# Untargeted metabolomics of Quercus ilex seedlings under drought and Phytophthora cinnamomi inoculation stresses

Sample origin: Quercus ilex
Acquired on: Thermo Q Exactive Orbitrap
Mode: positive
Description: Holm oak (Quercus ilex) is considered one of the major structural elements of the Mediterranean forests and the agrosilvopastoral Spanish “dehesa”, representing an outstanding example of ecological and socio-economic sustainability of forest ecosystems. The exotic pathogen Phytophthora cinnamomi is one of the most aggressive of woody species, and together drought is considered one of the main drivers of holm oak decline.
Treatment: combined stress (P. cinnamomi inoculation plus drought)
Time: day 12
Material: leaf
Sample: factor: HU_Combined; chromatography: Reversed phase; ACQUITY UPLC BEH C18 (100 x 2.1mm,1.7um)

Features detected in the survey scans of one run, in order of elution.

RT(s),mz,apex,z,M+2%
496,259.094,1.9e6,1,-
497,203.179,5.2e6,1,-
497,385.164,2.5e6,1,-
497,439.172,2.2e6,1,-
497,331.187,5.2e6,1,-
497,291.195,4.4e6,1,-
497,211.169,2.6e6,1,-
498,193.158,2.9e6,1,-
498,251.161,5.4e6,1,-
498,261.182,2.1e6,1,-
498,309.205,1.6e6,1,-
498,293.208,1.5e6,1,-
501,555.277,3.3e6,1,-
502,255.156,1.5e6,1,20
502,311.219,1.8e6,1,-
503,351.214,2.7e6,1,-
504,291.195,2.9e6,1,-
504,320.294,1.6e6,1,-
504,331.187,2.3e6,1,-
505,529.334,2.7e6,1,-
506,249.146,4.2e6,1,-
506,249.109,1.9e6,1,-
507,341.267,4.0e6,1,-
507,381.260,5.9e6,1,-
507,305.247,1.9e6,1,-
507,323.257,1.5e6,1,-
508,847.183,5.0e6,1,15
508,825.201,4.1e6,1,15
508,279.099,3.4e6,1,-
508,317.172,1.8e6,1,-
508,225.091,1.7e6,1,-
509,191.143,2.4e6,1,-
509,437.193,1.0e7,1,3
509,415.211,2.7e6,1,-
509,432.237,1.6e6,1,-
509,318.300,1.6e6,1,-
510,335.182,1.9e6,1,-
510,237.146,1.5e6,1,-
511,123.117,8.2e6,1,-
511,253.074,7.6e6,1,-
511,365.265,3.6e6,1,-
511,285.100,2.9e6,1,15
511,275.200,2.7e6,1,-
511,271.121,2.4e6,1,-
511,183.138,2.3e6,1,-
511,297.182,1.7e6,1,-
511,140.068,1.9e6,-,-
511,181.122,2.8e6,1,-
511,142.948,2.2e6,-,-
511,203.104,1.7e6,1,-
512,245.114,1.0e7,1,-
512,167.070,1.5e6,-,-
512,105.033,3.3e6,1,-
512,315.192,1.5e6,1,-
512,347.315,2.4e6,1,-
512,311.294,1.7e6,1,-
513,84.959,1.2e7,1,-
513,381.260,3.9e6,-,-
513,293.283,3.8e6,1,-
513,127.979,1.6e6,-,-
513,305.247,1.4e6,1,-
513,228.268,2.5e6,1,-
513,289.141,1.8e6,1,-
514,125.986,8.9e6,-,-
514,259.166,2.0e6,1,-
516,275.161,3.0e6,1,-
517,274.274,1.1e7,1,-
517,527.318,4.2e6,1,-
517,253.140,2.6e6,1,-
517,235.169,1.7e6,1,-
517,555.277,2.4e6,1,-
517,825.201,3.5e6,1,15
518,847.183,3.4e6,1,14
518,318.300,2.3e6,1,-
518,299.161,7.5e6,1,-
518,221.117,3.3e6,1,-
518,277.179,1.8e6,1,-
518,294.206,1.5e6,-,-
519,199.169,2.6e6,1,-
519,111.117,1.7e6,-,-
519,437.192,1.7e6,1,-
519,177.980,3.3e6,-,-
519,197.096,2.0e6,-,-
520,203.052,6.9e6,-,-
520,261.182,1.0e7,1,-
520,203.179,2.6e6,1,-
520,173.984,2.5e6,-,-
520,215.250,1.8e6,1,-
520,541.490,1.8e6,1,-
520,221.190,2.5e6,1,-
520,553.261,1.6e6,1,-
521,125.986,8.6e6,1,-
521,172.169,3.3e6,1,-
521,194.151,1.7e6,-,-
522,125.986,8.5e6,1,-
522,175.985,8.2e6,-,-
522,263.198,3.3e6,1,-
522,309.278,2.2e6,-,-
522,158.012,1.1e7,-,-
523,163.987,1.7e6,-,-
